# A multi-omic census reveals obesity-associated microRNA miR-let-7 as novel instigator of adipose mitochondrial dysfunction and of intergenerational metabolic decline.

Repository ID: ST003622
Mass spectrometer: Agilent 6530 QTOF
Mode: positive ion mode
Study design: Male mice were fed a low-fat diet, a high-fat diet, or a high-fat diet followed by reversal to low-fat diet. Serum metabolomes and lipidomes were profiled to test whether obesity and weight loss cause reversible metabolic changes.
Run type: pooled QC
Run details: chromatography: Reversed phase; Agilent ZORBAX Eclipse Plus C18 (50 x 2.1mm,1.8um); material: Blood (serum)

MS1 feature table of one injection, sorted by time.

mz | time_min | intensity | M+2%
419.313 | 3.47 | 9.8e2 | -
378.132 | 3.47 | 2.6e3 | -
210.051 | 3.48 | 2.6e3 | -
204.040 | 3.48 | 9.8e2 | -
148.077 | 3.48 | 8.5e2 | -
266.012 | 3.48 | 3.1e3 | -
385.085 | 3.48 | 2.7e3 | -
572.143 | 3.48 | 1.8e3 | -
369.114 | 3.48 | 1.4e3 | -
132.052 | 3.48 | 1.3e3 | -
520.203 | 3.48 | 1.3e3 | -
594.128 | 3.48 | 1.1e3 | -
247.109 | 3.48 | 1.0e3 | -
169.092 | 3.48 | 1.0e3 | -
407.065 | 3.48 | 9.8e2 | -
119.076 | 3.48 | 8.9e2 | -
550.163 | 3.49 | 2.7e3 | -
534.192 | 3.49 | 2.0e3 | -
265.820 | 3.49 | 1.1e3 | -
102.045 | 3.49 | 9.6e2 | -
685.276 | 3.49 | 8.2e2 | -
136.055 | 3.49 | 7.9e2 | -
250.041 | 3.50 | 1.3e3 | -
79.054 | 3.50 | 1.0e3 | -
398.219 | 3.50 | 9.4e2 | -
190.107 | 3.50 | 8.9e2 | -
266.149 | 3.50 | 6.9e2 | -
263.078 | 3.51 | 1.3e3 | -
117.058 | 3.51 | 7.4e2 | -
255.982 | 3.51 | 6.8e2 | -
924.014 | 3.52 | 1.8e3 | -
172.956 | 3.53 | 1.2e3 | -
250.093 | 3.54 | 2.8e3 | -
156.045 | 3.54 | 1.3e3 | -
159.002 | 3.54 | 9.9e2 | -
321.061 | 3.54 | 8.3e2 | -
96.962 | 3.54 | 7.6e2 | -
106.086 | 3.55 | 2.8e3 | -
194.118 | 3.55 | 2.2e3 | -
305.086 | 3.55 | 1.7e3 | -
224.127 | 3.55 | 1.1e3 | -
151.039 | 3.55 | 8.4e2 | -
173.076 | 3.55 | 7.6e2 | -
186.076 | 3.55 | 8.1e2 | -
160.075 | 3.55 | 6.8e2 | -
124.085 | 3.56 | 8.5e2 | -
190.042 | 3.56 | 7.4e2 | -
156.041 | 3.56 | 8.2e2 | -
487.736 | 3.57 | 2.0e3 | -
555.278 | 3.57 | 1.4e3 | -
433.167 | 3.57 | 1.3e3 | -
155.009 | 3.57 | 9.7e2 | -
311.070 | 3.57 | 9.4e2 | -
537.265 | 3.57 | 9.3e2 | -
419.315 | 3.57 | 9.0e2 | -
433.671 | 3.57 | 4.2e3 | -
418.691 | 3.57 | 2.4e3 | -
425.688 | 3.57 | 2.1e3 | -
71.050 | 3.57 | 1.5e3 | -
362.186 | 3.57 | 7.0e2 | -
444.663 | 3.57 | 6.8e2 | -
279.459 | 3.57 | 6.8e2 | -
265.080 | 3.58 | 3.7e3 | -
417.702 | 3.58 | 2.9e3 | -
243.097 | 3.58 | 2.6e3 | -
117.056 | 3.58 | 2.0e3 | -
241.028 | 3.58 | 1.7e3 | -
128.063 | 3.58 | 1.6e3 | -
856.381 | 3.58 | 1.5e3 | -
81.035 | 3.58 | 8.9e2 | -
530.136 | 3.58 | 8.2e2 | -
197.037 | 3.58 | 8.1e2 | -
326.668 | 3.58 | 7.3e2 | -
99.045 | 3.58 | 1.3e3 | -
432.137 | 3.58 | 1.2e3 | -
179.032 | 3.58 | 8.2e2 | -
161.541 | 3.58 | 7.7e2 | -
342.209 | 3.58 | 7.4e2 | -
393.137 | 3.58 | 7.0e2 | -
267.097 | 3.59 | 2.0e3 | -
257.099 | 3.59 | 8.5e2 | -
130.047 | 3.59 | 8.5e2 | -
237.086 | 3.59 | 2.2e3 | -
370.160 | 3.59 | 1.6e3 | -
103.045 | 3.59 | 8.4e2 | -
310.128 | 3.60 | 1.5e3 | -
355.076 | 3.61 | 2.0e3 | -
136.050 | 3.61 | 1.9e3 | -
333.096 | 3.61 | 4.0e3 | -
221.091 | 3.61 | 2.7e3 | -
172.097 | 3.61 | 9.7e2 | -
190.106 | 3.61 | 7.5e2 | -
333.093 | 3.62 | 3.7e3 | -
116.070 | 3.62 | 2.6e3 | -
345.989 | 3.62 | 1.3e3 | -
262.160 | 3.62 | 9.0e2 | -
181.987 | 3.62 | 8.5e2 | -
61.038 | 3.62 | 7.0e2 | -
201.996 | 3.62 | 1.7e3 | -
176.092 | 3.62 | 1.7e3 | -
86.096 | 3.62 | 7.3e2 | -
151.096 | 3.63 | 7.6e2 | -
310.130 | 3.63 | 1.1e3 | -
159.970 | 3.63 | 9.4e2 | -
179.127 | 3.63 | 9.2e2 | -
110.010 | 3.64 | 1.2e3 | -
268.116 | 3.64 | 1.1e3 | -
253.119 | 3.64 | 9.3e2 | -
276.178 | 3.64 | 2.8e3 | -
143.995 | 3.64 | 8.3e2 | -
173.078 | 3.65 | 2.1e3 | -
230.098 | 3.65 | 1.3e3 | -
219.133 | 3.66 | 2.3e3 | -
81.938 | 3.66 | 1.5e3 | -
262.165 | 3.66 | 1.3e3 | -
124.087 | 3.66 | 8.0e2 | -
108.961 | 3.66 | 7.3e2 | -
191.089 | 3.66 | 3.3e3 | -
226.128 | 3.66 | 1.6e3 | -
774.407 | 3.66 | 7.0e2 | -
156.046 | 3.67 | 1.2e3 | -
247.058 | 3.67 | 1.1e3 | -
318.152 | 3.67 | 4.1e3 | -
407.105 | 3.67 | 2.8e3 | -
365.197 | 3.67 | 1.0e3 | -
100.183 | 3.67 | 1.0e3 | -
141.073 | 3.67 | 7.1e2 | -
136.053 | 3.68 | 1.5e3 | -
234.949 | 3.68 | 7.8e2 | -
106.086 | 3.68 | 2.5e3 | -
224.127 | 3.68 | 1.0e3 | -
183.990 | 3.68 | 9.9e2 | -
123.057 | 3.68 | 8.9e2 | -
68.992 | 3.68 | 7.1e2 | -
385.127 | 3.68 | 7.1e2 | -
388.134 | 3.68 | 6.8e2 | -
197.998 | 3.68 | 6.7e2 | -
244.062 | 3.69 | 7.1e2 | -
119.088 | 3.69 | 7.0e2 | -
272.111 | 3.69 | 4.1e3 | -
103.040 | 3.69 | 9.0e2 | -
233.097 | 3.69 | 7.7e2 | -
180.991 | 3.69 | 7.7e2 | -
102.082 | 3.69 | 6.8e2 | -
221.093 | 3.70 | 3.7e3 | -
182.080 | 3.70 | 2.3e3 | -
225.073 | 3.70 | 1.3e3 | -
246.143 | 3.70 | 1.2e3 | -
160.099 | 3.70 | 1.2e3 | -
146.077 | 3.70 | 1.0e3 | -
382.074 | 3.71 | 9.2e2 | -
199.145 | 3.71 | 7.3e2 | -
229.069 | 3.71 | 1.0e3 | -
202.143 | 3.72 | 1.1e3 | -
334.187 | 3.72 | 1.2e3 | -
230.140 | 3.72 | 1.1e3 | -
84.960 | 3.72 | 1.1e3 | -
113.962 | 3.72 | 8.2e2 | -
136.048 | 3.73 | 1.9e3 | -
167.013 | 3.73 | 1.5e3 | -
109.076 | 3.73 | 1.0e3 | -
156.042 | 3.73 | 1.7e3 | -
260.159 | 3.73 | 1.1e3 | -
208.132 | 3.73 | 1.1e3 | -
359.194 | 3.74 | 1.6e3 | -
318.160 | 3.74 | 1.2e3 | -
179.123 | 3.74 | 9.2e2 | -
280.139 | 3.74 | 3.5e3 | -
227.104 | 3.74 | 1.6e3 | -
139.966 | 3.74 | 9.1e2 | -
277.124 | 3.74 | 6.8e2 | -
188.093 | 3.75 | 1.4e3 | -
252.073 | 3.75 | 1.1e3 | -
216.087 | 3.75 | 3.2e3 | -
178.053 | 3.75 | 2.9e3 | -
68.994 | 3.75 | 1.0e3 | -
238.069 | 3.75 | 9.0e2 | -
279.077 | 3.76 | 2.5e3 | -
151.095 | 3.76 | 1.5e3 | -
240.181 | 3.76 | 1.4e3 | -
172.957 | 3.76 | 9.1e2 | -
183.989 | 3.76 | 7.7e2 | -
149.986 | 3.76 | 7.7e2 | -
89.060 | 3.77 | 3.4e3 | -
177.111 | 3.77 | 2.1e3 | -
117.040 | 3.77 | 2.0e3 | -
218.225 | 3.77 | 2.0e3 | -
125.026 | 3.77 | 1.4e3 | -
107.068 | 3.77 | 8.7e2 | -
140.962 | 3.77 | 7.8e2 | -
45.035 | 3.77 | 7.1e2 | -
258.069 | 3.77 | 8.9e2 | -
203.138 | 3.78 | 2.2e3 | -
223.989 | 3.78 | 1.4e3 | -
150.050 | 3.78 | 1.1e3 | -
139.963 | 3.78 | 8.7e2 | -
447.181 | 3.78 | 2.5e3 | -
124.029 | 3.78 | 1.6e3 | -
315.063 | 3.78 | 1.4e3 | -
263.074 | 3.78 | 8.2e2 | -
